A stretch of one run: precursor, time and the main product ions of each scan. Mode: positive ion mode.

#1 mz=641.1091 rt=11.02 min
mass_to_charge <- c(117.0918, 175.1329, 186.1231, 313.1995, 331.2063, 351.2235, 371.2377, 380.2454, 380.7464, 389.2487, 409.2634, 409.7651, 429.2804, 438.2874, 438.7886, 447.2920, 467.3081, 467.8075, 496.3264, 496.8288, 505.3307, 525.3486, 554.3674, 563.3707, 621.4119, 638.0869, 638.4216, 638.7579)
intensity <- c(47, 30, 25, 25, 22, 53, 23, 74, 31, 84, 88, 42, 25, 100, 41, 80, 69, 45, 52, 38, 44, 37, 24, 26, 24, 33, 36, 26)

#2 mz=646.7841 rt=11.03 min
mass_to_charge <- c(117.0925, 155.0779, 174.0725, 175.1339, 203.0930, 204.0913, 232.1140, 249.0624, 261.1351, 313.1970, 331.2128, 337.1045, 351.2265, 371.2503, 389.2486, 409.2627, 409.7657, 438.2834, 447.2874, 467.3075, 496.3253, 496.8275, 505.3349, 525.3494, 563.3728, 621.4178)
intensity <- c(35, 36, 44, 20, 30, 31, 22, 21, 36, 21, 21, 100, 19, 18, 27, 31, 27, 58, 44, 33, 27, 18, 29, 21, 43, 50)

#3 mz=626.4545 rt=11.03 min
mass_to_charge <- c(115.0762, 117.0918, 175.1330, 476.9941, 477.9846, 478.9904, 540.0070, 541.0071, 542.0055, 559.0170, 622.0197, 623.0281, 624.0291)
intensity <- c(3, 4, 3, 3, 2, 3, 3, 10, 2, 4, 3, 100, 24)

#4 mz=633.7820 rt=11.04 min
mass_to_charge <- c(81.0338, 87.0458, 99.0818, 108.0869, 115.0764, 117.0918, 117.9620, 137.1072, 157.1229, 166.1272, 175.1320, 186.1241, 233.1759, 313.1987, 331.2072, 371.2435, 389.2503, 429.2842, 445.2820, 447.2893, 448.2960, 503.3183, 505.3318, 506.3321, 563.3737, 564.3806, 621.4150, 622.4221)
intensity <- c(17, 45, 31, 100, 44, 96, 14, 34, 54, 23, 91, 18, 42, 21, 32, 19, 57, 22, 14, 48, 17, 11, 51, 16, 55, 17, 40, 12)

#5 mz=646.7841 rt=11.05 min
mass_to_charge <- c(117.0922, 174.0721, 203.0920, 204.0912, 215.1451, 232.1141, 233.1112, 249.0628, 261.1340, 313.1987, 331.2065, 337.1061, 351.2220, 371.2387, 380.2455, 389.2489, 409.2671, 438.2850, 438.7874, 447.2931, 467.3074, 467.8095, 496.3269, 505.3307, 525.3518, 563.3738, 597.3085, 621.4180)
intensity <- c(36, 56, 47, 26, 32, 54, 29, 40, 31, 26, 26, 100, 24, 26, 41, 57, 42, 43, 24, 59, 40, 35, 24, 45, 29, 50, 23, 56)

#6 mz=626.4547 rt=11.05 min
mass_to_charge <- c(117.0921, 157.1223, 175.1332, 393.9681, 476.9976, 477.9868, 478.9861, 540.0039, 541.0059, 559.0163, 623.0271, 624.0302)
intensity <- c(4, 2, 4, 2, 3, 3, 4, 3, 11, 4, 100, 28)

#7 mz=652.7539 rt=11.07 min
mass_to_charge <- c(174.0734, 191.0221, 203.0917, 247.0478, 249.0640, 305.0969, 307.1053, 337.1035, 338.1094, 365.1430, 389.2509, 423.1842, 425.1784, 447.2909, 481.2274, 505.3322, 539.2647, 563.3743, 597.3092, 621.4138, 622.4139, 648.4354, 648.7682, 649.1046, 649.4398, 649.7737, 650.1058, 652.7568)
intensity <- c(10, 10, 8, 13, 18, 9, 14, 66, 9, 12, 7, 9, 7, 12, 8, 13, 7, 15, 8, 22, 7, 7, 26, 100, 88, 47, 9, 10)

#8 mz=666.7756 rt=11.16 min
mass_to_charge <- c(115.0778, 115.9635, 117.9602, 174.0711, 175.0675, 203.0935, 232.1150, 247.0481, 261.1360, 290.1562, 313.1935, 365.1416, 426.2406, 428.2297, 438.2964, 447.2783, 454.2574, 467.3102, 525.3441, 563.3667, 585.9727, 597.3214, 621.4172, 648.1003, 648.4384, 648.7624, 663.4585, 666.7753)
intensity <- c(1, 2, 3, 3, 2, 3, 3, 1, 2, 3, 1, 1, 1, 1, 2, 1, 1, 1, 1, 2, 1, 1, 1, 7, 4, 3, 2, 100)

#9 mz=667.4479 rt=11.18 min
mass_to_charge <- c(115.9642, 117.9600, 175.0699, 203.0922, 233.0840, 233.1110, 365.1323, 389.2534, 409.7576, 429.2808, 438.2813, 447.2874, 467.3067, 496.3278, 505.3332, 563.3745, 597.3118, 621.4033, 648.0980, 648.4399, 648.7745, 655.3526, 667.4475)
intensity <- c(1, 1, 1, 1, 1, 1, 1, 1, 1, 1, 1, 1, 1, 1, 1, 1, 1, 1, 3, 2, 1, 1, 100)

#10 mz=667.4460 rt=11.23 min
mass_to_charge <- c(115.9640, 389.2501, 438.2815, 447.2881, 667.4463)
intensity <- c(1, 1, 1, 1, 100)

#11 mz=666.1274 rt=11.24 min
mass_to_charge <- c(115.9650, 117.0909, 117.9598, 157.1025, 175.1301, 203.0930, 351.2194, 371.2358, 380.2441, 389.2517, 409.2547, 438.7823, 447.2929, 467.3047, 563.3734, 564.3785, 621.4076, 648.1064, 662.4678, 662.5203, 663.4615)
intensity <- c(49, 54, 50, 40, 44, 46, 42, 53, 67, 100, 61, 40, 77, 46, 66, 45, 77, 49, 41, 45, 70)

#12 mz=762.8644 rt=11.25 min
mass_to_charge <- c(99.0796, 115.9653, 117.0911, 158.9878, 175.1332, 186.1263, 203.0912, 215.1442, 342.2117, 371.2353, 380.2392, 389.2455, 409.2683, 438.2861, 447.2878, 467.3037, 467.8105, 496.3244, 505.3412, 525.3430, 563.3723, 583.3842, 612.9016, 621.4114, 667.4434, 679.4499, 737.4954, 760.2706)
intensity <- c(34, 35, 59, 35, 60, 35, 40, 45, 34, 35, 37, 60, 54, 70, 44, 100, 76, 50, 40, 54, 79, 77, 39, 34, 43, 49, 68, 40)

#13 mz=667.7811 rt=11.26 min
mass_to_charge <- c(447.2895, 621.4150, 667.7813)
intensity <- c(1, 1, 100)

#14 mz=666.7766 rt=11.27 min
mass_to_charge <- c(175.1316, 331.2104, 351.2226, 389.2466, 409.2626, 438.2837, 447.2866, 448.2923, 467.2998, 467.8055, 496.3322, 505.3311, 525.3404, 563.3716, 621.4079, 664.4684, 666.7741)
intensity <- c(3, 2, 2, 3, 6, 5, 5, 2, 3, 3, 3, 4, 2, 3, 3, 2, 100)

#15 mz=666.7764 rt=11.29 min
mass_to_charge <- c(157.1015, 186.1226, 331.2108, 371.2367, 380.2414, 389.2476, 409.2618, 438.2803, 447.2903, 448.2900, 467.3051, 496.3206, 505.3276, 525.3423, 563.3759, 621.4156, 641.4273, 666.7741)
intensity <- c(4, 3, 4, 3, 7, 5, 8, 7, 8, 3, 7, 6, 9, 4, 3, 8, 3, 100)

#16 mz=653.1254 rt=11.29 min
mass_to_charge <- c(81.0323, 87.0436, 99.0802, 108.0863, 115.0778, 117.0909, 117.9602, 137.1069, 157.1246, 166.1270, 175.1326, 195.1503, 224.1683, 233.1729, 313.1967, 331.2095, 337.1024, 338.1064, 371.2385, 389.2455, 429.2844, 447.2858, 487.3235, 505.3275, 545.3669, 563.3704, 564.3741, 621.4092)
intensity <- c(4, 8, 10, 14, 7, 14, 7, 9, 9, 7, 14, 6, 4, 4, 5, 4, 100, 21, 8, 10, 4, 15, 4, 14, 4, 15, 5, 8)

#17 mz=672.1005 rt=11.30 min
mass_to_charge <- c(247.0472, 249.0649, 307.1066, 365.1437, 389.2477, 447.2926, 505.3375, 563.3733, 597.3119, 621.4113, 655.3475, 667.4451, 667.7771, 668.1144, 668.4498, 668.7839, 669.1171, 669.4520, 669.7983, 672.1047)
intensity <- c(3, 3, 2, 3, 2, 2, 2, 2, 2, 4, 2, 2, 8, 21, 100, 78, 40, 10, 3, 10)

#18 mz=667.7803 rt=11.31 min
mass_to_charge <- c(666.7742, 667.1081, 667.4452, 667.7802, 668.1146)
intensity <- c(3, 3, 90, 100, 63)

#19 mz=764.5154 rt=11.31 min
mass_to_charge <- c(409.2630, 438.2879, 467.3063, 667.4434, 667.7789, 737.4940, 764.5156)
intensity <- c(1, 1, 1, 1, 1, 1, 100)

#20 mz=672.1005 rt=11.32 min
mass_to_charge <- c(621.4135, 667.7788, 668.1142, 668.4481, 668.7825, 669.1176, 669.4501, 672.1039)
intensity <- c(3, 7, 17, 100, 89, 40, 11, 13)

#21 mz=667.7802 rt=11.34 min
mass_to_charge <- c(666.7748, 667.1061, 667.4454, 667.7796, 668.1143)
intensity <- c(1, 1, 88, 100, 62)

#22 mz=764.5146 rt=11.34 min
mass_to_charge <- c(667.4445, 667.7810, 668.1144, 764.5143)
intensity <- c(1, 1, 1, 100)

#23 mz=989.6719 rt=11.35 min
mass_to_charge <- c(337.1014, 667.4529, 667.7740, 668.1160, 679.4421, 989.6698)
intensity <- c(1, 2, 3, 1, 1, 100)

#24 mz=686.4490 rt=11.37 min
mass_to_charge <- c(115.9652, 249.0609, 290.1520, 337.1001, 399.6959, 409.2576, 666.7698, 667.4443, 667.7784, 668.1154, 668.2095, 668.4483, 668.7781, 683.4417, 686.4403)
intensity <- c(3, 2, 3, 2, 2, 2, 3, 92, 95, 64, 2, 22, 9, 2, 100)

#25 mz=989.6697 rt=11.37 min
mass_to_charge <- c(157.1043, 337.1001, 667.4413, 667.7701, 764.1683, 765.1846, 989.6677)
intensity <- c(1, 1, 2, 4, 1, 1, 100)

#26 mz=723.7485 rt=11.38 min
mass_to_charge <- c(551.3234, 607.3796, 667.4453, 667.7798, 668.1114, 668.4482, 668.7732, 669.1207, 685.4265, 686.4299, 687.4280)
intensity <- c(4, 2, 41, 43, 29, 14, 4, 2, 100, 31, 4)

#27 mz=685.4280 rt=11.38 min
mass_to_charge <- c(203.0906, 232.1123, 667.4435, 667.7787, 668.1148, 668.4504, 668.7815, 685.4268)
intensity <- c(1, 1, 15, 19, 7, 4, 1, 100)

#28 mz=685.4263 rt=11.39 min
mass_to_charge <- c(117.9583, 261.1316, 667.4453, 667.7776, 668.1145, 668.4484, 668.7814, 685.4260)
intensity <- c(1, 1, 11, 11, 7, 2, 1, 100)

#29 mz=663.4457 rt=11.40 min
mass_to_charge <- c(117.0914, 157.1035, 175.1325, 313.1935, 351.2228, 380.2420, 380.7440, 389.2476, 409.2625, 409.7645, 438.2830, 438.7834, 447.2864, 467.3047, 467.8065, 495.2616, 496.2626, 496.3261, 496.8276, 505.3311, 525.3435, 525.8432, 551.3224, 552.3242, 554.3658, 563.3679, 607.3826, 621.4082)
intensity <- c(47, 30, 28, 33, 40, 71, 54, 83, 98, 45, 98, 62, 73, 100, 48, 75, 33, 78, 54, 53, 53, 27, 61, 26, 31, 33, 32, 34)

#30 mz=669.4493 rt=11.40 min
mass_to_charge <- c(667.4443, 667.7787)
intensity <- c(86, 100)

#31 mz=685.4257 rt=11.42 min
mass_to_charge <- c(667.4445, 667.7787, 668.1113, 668.4469, 668.7841, 685.4257)
intensity <- c(18, 16, 8, 2, 1, 100)

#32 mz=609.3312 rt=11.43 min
mass_to_charge <- c(606.4095, 607.3146, 609.3314)
intensity <- c(2, 24, 100)

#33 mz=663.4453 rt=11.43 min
mass_to_charge <- c(117.0918, 175.1314, 313.1948, 331.2097, 342.2138, 351.2199, 371.2356, 380.2423, 380.7431, 389.2460, 409.2629, 409.7648, 438.2820, 438.7837, 447.2865, 448.2918, 467.3040, 467.8031, 468.3045, 496.3233, 496.8242, 505.3294, 525.3428, 525.8445, 554.3639, 554.8663, 563.3683, 621.4106)
intensity <- c(33, 35, 31, 24, 20, 40, 31, 67, 23, 77, 100, 48, 95, 62, 61, 18, 74, 49, 27, 76, 43, 37, 39, 19, 24, 18, 28, 27)

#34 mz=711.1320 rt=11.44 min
mass_to_charge <- c(107.9654, 287.1446, 365.1371, 366.1342, 667.4445, 667.7778, 668.1122, 668.4507, 686.1232, 686.4484, 686.7911, 687.1321, 687.4354, 687.8022, 708.1587, 709.1629, 711.1278)
intensity <- c(4, 4, 9, 8, 40, 37, 21, 16, 15, 7, 13, 9, 4, 4, 9, 4, 100)

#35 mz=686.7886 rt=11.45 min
mass_to_charge <- c(666.7271, 667.4432, 667.7795, 668.1135, 668.4526, 668.7809, 686.7888)
intensity <- c(1, 32, 38, 21, 10, 2, 100)

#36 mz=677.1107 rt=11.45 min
mass_to_charge <- c(81.0361, 115.0790, 184.8874, 185.1163, 337.1013, 338.1011, 365.1326, 366.1291, 379.2314, 380.2448, 387.2312, 389.2406, 408.2533, 409.2628, 437.2663, 437.7777, 438.2821, 445.2736, 466.2959, 467.3009, 495.3186, 496.3221, 496.8267, 524.3370, 661.7769, 662.1085, 673.7766, 677.1091)
intensity <- c(2, 2, 2, 4, 19, 2, 27, 6, 2, 2, 2, 2, 5, 2, 3, 2, 2, 2, 2, 2, 2, 2, 2, 2, 3, 3, 2, 100)

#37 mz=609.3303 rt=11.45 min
mass_to_charge <- c(337.0991, 365.1327, 607.3142, 609.3313)
intensity <- c(2, 2, 31, 100)

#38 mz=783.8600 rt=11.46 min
mass_to_charge <- c(117.9600, 337.1035, 409.2767, 667.4425, 667.7785, 668.1136, 668.4496, 677.1098, 686.1147, 686.7941, 737.4950, 764.1795, 764.5147, 764.8481, 765.1813, 765.5143, 781.1711, 782.1646, 783.8589)
intensity <- c(2, 3, 3, 10, 13, 5, 2, 3, 2, 2, 3, 31, 26, 18, 11, 7, 4, 3, 100)

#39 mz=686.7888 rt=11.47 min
mass_to_charge <- c(117.9587, 387.2325, 582.3759, 667.4442, 667.7781, 668.1126, 668.4485, 668.7831, 669.1225, 686.7889)
intensity <- c(1, 1, 1, 18, 20, 8, 3, 1, 1, 100)

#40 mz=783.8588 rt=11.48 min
mass_to_charge <- c(64.9788, 667.4407, 667.7790, 668.1119, 668.4548, 686.4501, 687.1241, 719.4823, 764.1759, 764.5130, 764.8476, 765.1854, 765.5099, 781.1738, 781.8427, 782.1865, 783.8599)
intensity <- c(2, 7, 7, 4, 2, 1, 1, 2, 28, 26, 20, 5, 3, 5, 3, 2, 100)

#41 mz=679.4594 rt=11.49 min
mass_to_charge <- c(115.0761, 186.1228, 337.1016, 338.1030, 350.2183, 365.1324, 366.1361, 379.2371, 408.2583, 409.2602, 438.2828, 438.7800, 445.2782, 447.2900, 466.2989, 467.2971, 495.3160, 496.3209, 496.8123, 505.3260, 561.3470, 661.4355, 661.7753, 676.7744, 677.1096, 677.4448, 677.7795, 679.4495)
intensity <- c(5, 2, 15, 4, 4, 24, 6, 3, 4, 3, 5, 3, 4, 4, 3, 3, 3, 3, 3, 3, 3, 4, 4, 80, 100, 59, 30, 4)

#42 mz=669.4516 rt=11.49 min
mass_to_charge <- c(667.4435, 667.7780)
intensity <- c(92, 100)

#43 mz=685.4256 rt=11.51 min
mass_to_charge <- c(129.9863, 175.1312, 337.1050, 379.2324, 409.2645, 438.7830, 447.2874, 467.2981, 496.3232, 496.8195, 503.3177, 505.3267, 621.4128, 622.4300, 667.4442, 667.7773, 668.1155, 668.4447, 679.4457, 683.4418, 685.4254)
intensity <- c(5, 7, 6, 7, 6, 6, 9, 7, 6, 6, 6, 10, 7, 6, 87, 100, 51, 17, 7, 5, 86)

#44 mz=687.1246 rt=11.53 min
mass_to_charge <- c(667.4424, 667.7759, 668.1156, 668.4451, 685.4286, 687.1243)
intensity <- c(5, 4, 2, 1, 2, 100)

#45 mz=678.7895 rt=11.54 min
mass_to_charge <- c(117.0913, 157.1221, 186.1225, 337.1015, 365.1315, 366.1367, 379.2344, 380.2453, 380.7419, 389.2478, 409.2603, 437.2697, 438.2798, 445.2720, 447.2877, 467.3014, 467.8034, 496.3275, 496.8227, 524.3455, 525.3485, 525.8490, 554.3624, 661.4394, 661.7703, 662.1060, 676.7747, 677.1099)
intensity <- c(5, 4, 4, 13, 28, 5, 5, 5, 4, 5, 11, 4, 10, 4, 7, 9, 4, 9, 4, 4, 6, 5, 4, 5, 4, 4, 83, 100)

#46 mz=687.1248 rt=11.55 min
mass_to_charge <- c(667.4427, 667.7760, 668.1092, 668.4503, 685.4250, 687.1255)
intensity <- c(2, 2, 1, 1, 2, 100)

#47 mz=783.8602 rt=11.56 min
mass_to_charge <- c(90.9752, 216.9257, 226.9469, 337.1036, 554.8869, 667.4420, 667.7844, 668.4528, 686.4608, 686.7865, 687.1259, 687.4642, 741.0192, 764.1724, 764.5105, 764.8455, 764.9193, 765.1772, 765.5227, 781.1721, 781.5062, 782.1672, 783.8592)
intensity <- c(1, 1, 1, 2, 1, 2, 1, 2, 1, 3, 5, 2, 1, 7, 8, 8, 1, 5, 1, 1, 1, 1, 100)

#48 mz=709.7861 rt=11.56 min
mass_to_charge <- c(129.9900, 161.0146, 216.9205, 226.9488, 337.0961, 365.1319, 366.1332, 667.4528, 667.7779, 680.7893, 681.1339, 686.1203, 686.4573, 686.7894, 686.9977, 687.1253, 687.3893, 687.4582, 687.7966, 688.1296, 688.4528, 698.4398, 706.4667, 707.1516, 707.4782, 708.1523)
intensity <- c(2, 2, 3, 2, 2, 20, 4, 3, 5, 2, 3, 13, 10, 90, 2, 100, 3, 68, 29, 15, 3, 2, 2, 8, 4, 5)

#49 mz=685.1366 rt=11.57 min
mass_to_charge <- c(99.0807, 157.1013, 313.1924, 351.2214, 389.2483, 438.2805, 438.7788, 447.2889, 467.3017, 467.8063, 505.3241, 525.3383, 667.4426, 667.7758, 668.1145, 679.4524, 681.8868, 682.1153)
intensity <- c(27, 45, 33, 28, 39, 66, 33, 44, 42, 33, 38, 33, 100, 49, 51, 46, 32, 28)

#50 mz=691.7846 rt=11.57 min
mass_to_charge <- c(90.9774, 158.9644, 216.9183, 226.9509, 667.4463, 667.7819, 668.1132, 668.4481, 687.1226, 687.4576, 687.7930, 688.1285, 688.3108, 688.4620, 688.7976, 689.1291, 691.7816)
intensity <- c(4, 7, 7, 7, 29, 53, 16, 16, 5, 10, 39, 100, 4, 78, 36, 5, 75)

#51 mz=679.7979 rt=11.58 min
mass_to_charge <- c(175.1313, 186.1202, 313.1956, 337.1007, 338.1042, 351.2204, 365.1320, 366.1379, 380.2423, 380.7391, 389.2459, 409.2634, 409.7623, 438.2838, 438.7824, 447.2882, 458.2977, 467.3014, 467.8056, 496.3204, 525.3437, 554.3683, 661.4421, 676.7755, 677.1102, 677.4458, 677.7775, 678.1121)
intensity <- c(12, 12, 13, 26, 12, 18, 55, 15, 34, 11, 23, 46, 17, 46, 21, 25, 12, 41, 17, 26, 24, 22, 12, 86, 100, 77, 32, 20)

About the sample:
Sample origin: Homo sapiens
Mass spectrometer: maXis
Material: rectal swab
Treatment: before probiotic supplement
Clinical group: pregnant
Method: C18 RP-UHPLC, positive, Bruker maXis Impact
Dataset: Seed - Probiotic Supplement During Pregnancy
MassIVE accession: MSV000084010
